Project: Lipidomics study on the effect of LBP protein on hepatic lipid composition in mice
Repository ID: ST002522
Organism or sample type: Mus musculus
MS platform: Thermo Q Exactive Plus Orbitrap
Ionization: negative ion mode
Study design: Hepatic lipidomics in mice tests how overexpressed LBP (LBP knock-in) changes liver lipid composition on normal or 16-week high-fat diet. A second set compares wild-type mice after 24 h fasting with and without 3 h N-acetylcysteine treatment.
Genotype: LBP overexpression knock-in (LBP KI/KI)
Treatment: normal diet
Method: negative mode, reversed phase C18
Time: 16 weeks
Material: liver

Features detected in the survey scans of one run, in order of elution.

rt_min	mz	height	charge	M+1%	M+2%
12.86	833.671	2.7e5	1	46	-
12.86	964.627	1.4e5	1	62	-
12.86	901.658	8.2e4	-	-	-
12.86	300.900	8.2e4	-	-	-
12.86	498.913	7.4e4	-	-	-
12.86	424.909	5.2e4	-	-	-
12.88	656.555	2.1e5	-	-	-
12.88	248.898	6.1e4	-	-	-
12.88	511.850	4.8e4	-	-	-
12.88	568.836	4.5e4	-	-	-
12.90	724.800	6.1e4	-	-	-
12.90	608.807	4.3e4	-	-	-
12.90	254.773	4.2e4	-	-	-
12.93	871.687	2.4e5	1	59	-
12.93	939.674	7.8e4	-	-	-
12.93	252.776	6.6e4	-	-	-
12.93	672.856	6.6e4	-	-	-
12.93	526.865	5.1e4	-	-	-
12.93	618.847	5.0e4	-	-	-
12.93	425.863	4.4e4	-	-	-
12.95	1004.722	1.1e5	1	64	-
12.97	215.024	5.4e4	-	-	-
12.97	805.619	5.1e4	-	-	-
13.00	877.697	2.6e5	1	50	-
13.00	971.617	1.8e5	1	65	56
13.00	975.630	1.4e5	1	49	-
13.00	991.600	1.3e5	1	52	-
13.00	1043.616	1.3e5	1	67	-
13.00	1039.604	1.3e5	1	47	41
13.00	1059.588	1.3e5	1	68	-
13.00	927.578	1.3e5	-	-	-
13.00	1111.602	1.1e5	1	56	-
13.00	785.647	1.1e5	1	60	-
13.00	930.645	1.1e5	-	-	-
13.00	211.418	1.0e5	-	-	-
13.00	1107.591	9.7e4	-	-	-
13.00	1127.573	9.1e4	1	57	-
13.00	862.661	8.1e4	-	-	-
13.00	998.631	7.6e4	-	-	-
13.00	1253.591	7.4e4	1	70	-
13.00	1179.588	7.2e4	1	52	-
13.00	945.685	6.4e4	-	-	-
13.00	1065.607	5.8e4	-	-	-
13.00	987.599	5.2e4	-	-	-
13.02	835.643	3.6e5	1	45	39
13.02	1117.618	3.1e5	1	55	-
13.02	903.630	2.5e5	1	54	38
13.02	1185.605	1.6e5	1	48	-
13.02	1175.575	7.7e4	-	-	-
13.02	995.565	6.7e4	-	-	-
13.02	929.633	5.7e4	-	-	-
13.02	1247.575	5.2e4	-	-	-
13.02	1263.547	5.0e4	-	-	-
13.02	1134.604	4.9e4	-	-	-
13.02	1321.580	4.3e4	-	-	-
13.04	215.027	4.2e4	-	-	-
13.06	301.542	8.5e4	-	-	-
13.06	327.252	4.4e4	-	-	-
13.09	326.901	3.4e5	-	-	-
13.09	858.664	1.1e5	-	-	-
13.09	336.939	7.7e4	-	-	-
13.11	748.507	9.4e4	-	-	-
13.13	594.850	4.4e4	-	-	-
13.15	722.492	2.2e5	1	37	-
13.15	640.585	1.0e5	-	-	-
13.15	719.493	9.1e4	1	36	-
13.18	592.833	8.7e4	-	-	-
13.18	660.821	6.9e4	-	-	-
13.18	782.827	4.4e4	-	-	-
13.20	710.627	3.1e5	1	37	-
13.20	700.598	1.6e5	1	63	43
13.20	727.617	6.2e4	-	-	-
13.20	364.875	4.8e4	-	-	-
13.20	740.843	4.4e4	-	-	-
13.22	318.735	3.7e5	-	-	-
13.22	588.688	1.5e5	-	-	-
13.22	774.523	1.3e5	-	-	-
13.22	380.712	9.9e4	-	-	-
13.22	586.686	8.3e4	-	-	-
13.22	692.852	6.6e4	-	-	-
13.22	587.687	6.0e4	-	-	-
13.22	254.773	6.0e4	-	-	-
13.22	776.812	5.3e4	-	-	-
13.22	728.808	4.6e4	-	-	-
13.22	232.913	4.6e4	-	-	-
13.22	730.819	4.2e4	-	-	-
13.25	695.591	3.7e5	1	45	-
13.25	588.895	3.7e5	-	-	-
13.25	510.878	2.5e5	-	-	-
13.25	656.882	1.9e5	-	-	-
13.25	666.837	1.2e5	-	-	-
13.25	572.850	1.2e5	-	-	-
13.25	588.821	7.9e4	-	-	-
13.25	692.616	7.0e4	-	-	-
13.25	714.840	6.7e4	-	-	-
13.25	786.839	5.9e4	-	-	-
13.25	568.837	5.8e4	-	-	-
13.25	756.588	5.0e4	-	-	-
13.25	472.914	4.8e4	-	-	-
13.25	515.894	4.3e4	-	-	-
13.27	766.517	3.5e5	1	40	-
13.27	684.612	2.1e5	1	68	-
13.27	674.582	1.3e5	-	-	-
13.27	760.840	5.6e4	-	-	-
13.27	470.869	5.5e4	-	-	-
13.27	639.853	4.5e4	-	-	-
13.29	790.518	8.2e4	-	-	-
13.29	537.898	4.8e4	-	-	-
13.29	636.824	4.8e4	-	-	-
13.29	506.858	4.6e4	-	-	-
13.29	314.930	4.6e4	-	-	-
13.29	614.826	4.3e4	-	-	-
13.34	646.853	9.9e4	-	-	-
13.34	443.863	7.9e4	-	-	-
13.34	288.935	7.6e4	-	-	-
13.34	571.866	6.4e4	-	-	-
13.34	357.875	4.4e4	-	-	-
13.36	764.502	2.3e5	1	59	-
13.36	682.596	1.9e5	1	52	-
13.36	650.865	1.6e5	-	-	-
13.36	662.831	5.2e4	-	-	-
13.36	702.808	4.9e4	-	-	-
13.39	924.575	3.9e5	1	56	-
13.39	910.656	2.6e5	1	60	-
13.39	672.567	1.3e5	-	-	-
13.39	874.694	1.2e5	-	-	-
13.39	978.644	8.4e4	-	-	-
13.39	500.850	5.8e4	-	-	-
13.39	915.675	5.1e4	-	-	-
13.41	847.687	1.1e5	-	-	-
13.41	594.844	5.5e4	-	-	-
13.41	792.856	4.8e4	-	-	-
13.41	502.847	4.4e4	-	-	-
13.43	668.572	3.4e5	-	-	-
13.43	695.591	1.4e5	-	-	-
13.43	885.702	7.6e4	-	-	-
13.43	734.825	7.6e4	-	-	-
13.43	758.603	5.8e4	-	-	-
13.46	1018.738	2.6e5	1	54	22
13.50	226.964	1.6e5	-	-	-
13.50	341.107	5.9e4	-	-	-
13.50	253.106	4.7e4	-	-	-
13.50	403.262	4.3e4	-	-	-
13.52	1131.633	3.8e5	1	60	25
13.52	985.633	3.3e5	1	47	38
13.52	989.643	2.4e5	1	56	-
13.52	799.661	2.4e5	1	51	-
13.52	1199.622	2.1e5	1	74	27
13.52	1053.619	2.1e5	1	57	37
13.52	1005.616	2.0e5	1	61	-
13.52	214.922	2.0e5	-	-	-
13.52	1057.630	1.9e5	1	65	-
13.52	1073.602	1.9e5	1	60	-
13.52	1141.589	1.7e5	1	44	-
13.52	224.802	1.7e5	-	-	-
13.52	226.799	1.4e5	-	-	-
13.52	1267.607	1.1e5	1	58	-
13.52	1012.647	1.0e5	-	-	-
13.52	973.666	1.0e5	1	98	-
13.52	491.356	1.0e5	-	-	-
13.52	1193.603	9.9e4	1	75	-
13.52	215.172	9.6e4	-	-	-
13.52	1001.615	8.6e4	1	82	-
13.52	214.928	8.5e4	-	-	-
13.52	1004.611	8.3e4	-	-	-
13.52	1148.618	8.1e4	-	-	-
13.52	361.161	7.4e4	-	-	-
13.52	236.104	7.2e4	-	-	-
13.52	493.239	6.7e4	-	-	-
13.52	912.653	6.6e4	-	-	-
13.52	763.572	5.8e4	-	-	-
13.52	1147.608	5.5e4	-	-	-
13.52	294.177	5.4e4	-	-	-
13.52	221.153	5.3e4	-	-	-
13.52	243.086	5.2e4	-	-	-
13.52	271.006	5.0e4	-	-	-
13.52	201.939	5.0e4	-	-	-
13.52	460.328	5.0e4	-	-	-
13.52	225.148	4.7e4	-	-	-
13.52	231.919	4.6e4	-	-	-
13.55	941.593	1.9e5	1	54	-
13.55	876.677	1.9e5	1	56	-
13.55	1125.618	1.7e5	1	72	-
13.55	1121.605	1.3e5	1	48	54
13.55	943.649	1.2e5	1	88	-
13.55	1009.580	1.1e5	1	38	-
13.55	1261.591	1.0e5	-	-	-
13.55	1209.576	1.0e5	-	-	-
13.55	1189.592	9.5e4	1	63	-
13.55	1011.635	9.1e4	-	-	-
13.55	1277.563	8.9e4	-	-	-
13.55	1079.622	8.5e4	1	96	-
13.55	272.230	8.3e4	-	-	-
13.55	1077.566	8.2e4	-	-	-
13.55	213.013	7.9e4	-	-	-
13.55	1072.600	7.3e4	-	-	-
13.55	344.133	7.1e4	-	-	-
13.55	1069.602	6.7e4	-	-	-
13.55	380.269	6.4e4	-	-	-
13.55	805.619	6.2e4	-	-	-
13.55	700.478	5.9e4	-	-	-
13.55	313.200	5.8e4	-	-	-
13.55	1257.578	5.1e4	-	-	-
13.55	1109.638	4.8e4	-	-	-
13.55	202.938	4.7e4	-	-	-
13.55	293.210	4.7e4	-	-	-
13.55	215.179	4.6e4	-	-	-
13.55	266.019	4.3e4	-	-	-
13.57	301.542	1.3e5	-	-	-
13.57	691.534	6.5e4	-	-	-
13.57	253.143	5.2e4	-	-	-
13.57	802.556	5.2e4	-	-	-
13.57	804.571	5.0e4	-	-	-
13.57	1335.597	5.0e4	-	-	-
13.57	215.067	4.7e4	-	-	-
13.57	221.841	4.3e4	-	-	-
13.59	269.174	5.8e4	-	-	-
13.62	872.679	2.1e5	1	36	-
13.62	362.939	1.9e5	-	-	-
13.62	262.767	5.6e4	-	-	-
13.62	240.869	5.3e4	-	-	-
13.62	257.210	4.6e4	-	-	-
13.64	588.821	6.8e4	-	-	-
13.64	800.614	6.8e4	-	-	-
13.64	728.807	4.3e4	-	-	-
13.66	748.507	3.0e5	-	-	-
13.68	914.681	9.2e4	-	-	-
13.68	492.896	5.0e4	-	-	-
13.68	262.805	4.6e4	-	-	-
13.68	254.773	4.6e4	-	-	-
13.71	254.915	1.9e5	-	-	-
13.71	401.120	7.2e4	-	-	-
13.71	760.839	5.1e4	-	-	-
13.71	454.844	4.9e4	-	-	-
13.73	322.902	1.3e5	-	-	-
13.73	572.849	1.3e5	-	-	-
13.73	301.542	1.2e5	-	-	-
13.73	556.878	1.1e5	-	-	-
13.73	508.872	1.0e5	-	-	-
13.73	718.851	1.0e5	-	-	-
13.73	273.133	5.0e4	-	-	-
13.73	648.850	4.8e4	-	-	-
13.73	506.858	4.7e4	-	-	-
13.75	726.536	2.4e5	1	56	102
13.75	646.611	2.1e5	1	55	-
13.75	791.532	2.1e5	1	46	-
13.75	468.894	1.8e5	-	-	-
13.75	666.837	1.5e5	-	-	-
13.75	368.887	1.4e5	-	-	-
13.75	912.767	1.1e5	-	-	-
13.75	333.936	1.0e5	-	-	-
13.75	443.298	1.0e5	-	-	-
13.75	247.808	9.6e4	-	-	-
13.75	390.890	9.0e4	-	-	-
13.75	513.340	6.6e4	-	-	-
13.75	513.376	5.7e4	-	-	-
13.75	574.846	5.2e4	-	-	-
13.75	269.138	4.2e4	-	-	-
13.77	514.890	4.0e5	-	-	-
13.77	530.862	2.8e5	-	-	-
13.77	598.850	2.3e5	-	-	-
13.77	435.891	2.1e5	-	-	-
13.77	258.914	1.6e5	-	-	-
13.77	650.865	1.6e5	-	-	-
13.77	736.642	1.4e5	-	-	-
13.77	456.859	1.3e5	-	-	-
13.77	734.824	1.1e5	-	-	-
13.77	267.195	9.0e4	-	-	-
13.77	568.837	8.1e4	-	-	-
13.77	406.878	7.8e4	-	-	-
13.77	298.245	7.6e4	-	-	-
13.77	214.950	7.2e4	-	-	-
13.77	502.847	6.8e4	-	-	-
13.77	281.174	6.6e4	-	-	-
13.77	702.807	6.4e4	-	-	-
13.77	792.789	6.3e4	-	-	-
13.77	459.881	6.0e4	-	-	-
13.77	214.992	5.7e4	-	-	-
13.77	712.834	5.0e4	-	-	-
13.77	786.839	4.8e4	-	-	-
13.77	447.906	4.7e4	-	-	-
13.77	303.143	4.6e4	-	-	-
13.77	446.829	4.3e4	-	-	-
13.77	501.858	4.2e4	-	-	-
13.80	698.626	1.8e5	-	-	-
13.80	294.951	1.7e5	-	-	-
13.80	780.532	1.6e5	1	30	-
13.80	203.058	1.3e5	-	-	-
13.80	524.845	1.3e5	-	-	-
13.80	688.598	9.6e4	-	-	-
13.80	239.091	8.6e4	-	-	-
13.80	244.886	8.3e4	-	-	-
13.80	395.891	7.9e4	-	-	-
13.80	458.878	6.8e4	-	-	-
13.80	380.861	6.2e4	-	-	-
13.80	384.872	6.0e4	-	-	-
13.80	215.986	5.5e4	-	-	-
13.80	590.820	5.3e4	-	-	-
13.80	275.148	4.9e4	-	-	-
13.80	316.885	4.8e4	-	-	-
13.80	472.333	4.4e4	-	-	-
13.82	604.869	1.5e5	-	-	-
13.82	646.853	1.3e5	-	-	-
13.82	792.856	7.9e4	-	-	-
13.82	634.821	7.9e4	-	-	-
13.82	571.866	7.7e4	-	-	-
13.82	566.900	6.9e4	-	-	-
13.82	644.847	6.5e4	-	-	-
13.82	527.356	6.0e4	-	-	-
13.82	618.847	5.9e4	-	-	-
13.82	400.845	5.1e4	-	-	-
13.82	472.914	5.0e4	-	-	-
13.82	526.865	4.7e4	-	-	-
13.84	873.705	3.2e5	1	54	-
13.84	679.578	2.8e5	1	47	-
13.84	702.519	1.6e5	-	-	-
13.84	700.521	1.5e5	-	-	-
13.84	620.594	1.4e5	-	-	-
13.84	765.517	1.1e5	-	-	-
13.84	332.920	8.8e4	-	-	-
13.84	317.949	8.7e4	-	-	-
13.84	802.813	6.7e4	-	-	-
13.84	460.822	5.0e4	-	-	-
13.84	249.806	4.7e4	-	-	-
13.84	424.909	4.4e4	-	-	-
13.87	941.689	1.1e5	-	-	-
13.87	330.865	6.0e4	-	-	-
13.87	728.808	4.5e4	-	-	-
13.87	264.933	4.3e4	-	-	-
13.87	203.091	4.3e4	-	-	-
13.87	468.832	4.3e4	-	-	-
13.89	778.518	2.0e5	-	-	-
13.89	992.659	1.4e5	1	70	-
13.89	696.611	1.2e5	-	-	-
13.89	708.825	7.7e4	-	-	-
13.89	521.910	7.4e4	-	-	-
13.89	262.805	5.5e4	-	-	-
13.89	232.913	5.0e4	-	-	-
13.93	861.702	1.7e5	1	46	-
13.93	810.545	8.9e4	-	-	-
13.93	314.930	6.1e4	-	-	-
13.93	728.637	5.8e4	-	-	-
13.96	694.623	1.3e5	-	-	-
13.96	470.869	5.5e4	-	-	-
14.00	316.034	4.5e4	-	-	-
14.02	503.879	1.2e5	-	-	-
14.02	426.847	4.3e4	-	-	-
14.05	873.703	3.9e5	1	58	16
14.05	582.878	2.6e5	-	-	-
14.05	384.860	1.9e5	-	-	-
14.05	402.882	1.3e5	-	-	-
14.05	430.925	1.0e5	-	-	-
14.05	942.692	8.6e4	-	-	-
14.05	420.903	6.3e4	-	-	-
14.05	1009.678	5.5e4	-	-	-
14.07	505.329	1.3e5	1	33	-
14.07	586.686	1.2e5	-	-	-
14.07	624.865	1.1e5	-	-	-
14.07	294.177	7.2e4	-	-	-
14.07	215.027	5.0e4	-	-	-
14.07	289.883	4.6e4	-	-	-
14.07	403.262	4.6e4	-	-	-
14.07	280.936	4.5e4	-	-	-
14.09	335.889	7.6e4	-	-	-
14.12	510.878	2.6e5	-	-	-
14.12	672.856	7.7e4	-	-	-
14.12	550.860	5.2e4	-	-	-
14.12	526.864	5.0e4	-	-	-
14.14	684.604	3.5e5	1	47	36
14.14	436.875	1.7e5	-	-	-
14.14	711.622	1.2e5	-	-	-
14.14	404.927	7.2e4	-	-	-
14.14	488.890	6.7e4	-	-	-
14.14	430.859	4.6e4	-	-	-
14.16	671.592	1.9e5	-	-	-
14.16	724.869	1.3e5	-	-	-
14.16	714.840	8.8e4	-	-	-
14.16	469.911	7.7e4	-	-	-
14.16	692.851	7.4e4	-	-	-
14.16	236.013	5.6e4	-	-	-
14.16	648.851	5.3e4	-	-	-
14.16	214.949	4.8e4	-	-	-
14.16	506.859	4.2e4	-	-	-
14.19	316.872	1.0e5	-	-	-
14.21	658.588	2.0e5	1	44	41
14.21	386.857	7.7e4	-	-	-
14.21	570.834	5.4e4	-	-	-
14.21	760.839	4.9e4	-	-	-
14.23	401.923	8.0e4	-	-	-
14.26	706.632	2.6e5	1	45	-
14.26	696.603	1.6e5	-	-	-
14.28	537.094	4.3e4	-	-	-
14.28	820.565	4.3e4	-	-	-
14.30	712.643	3.2e5	1	43	-
14.30	702.614	1.5e5	-	-	-
14.30	500.850	7.7e4	-	-	-
14.30	425.863	5.7e4	-	-	-
14.33	716.535	1.1e5	-	-	-
14.33	714.537	9.3e4	-	-	-
14.33	589.898	7.0e4	-	-	-
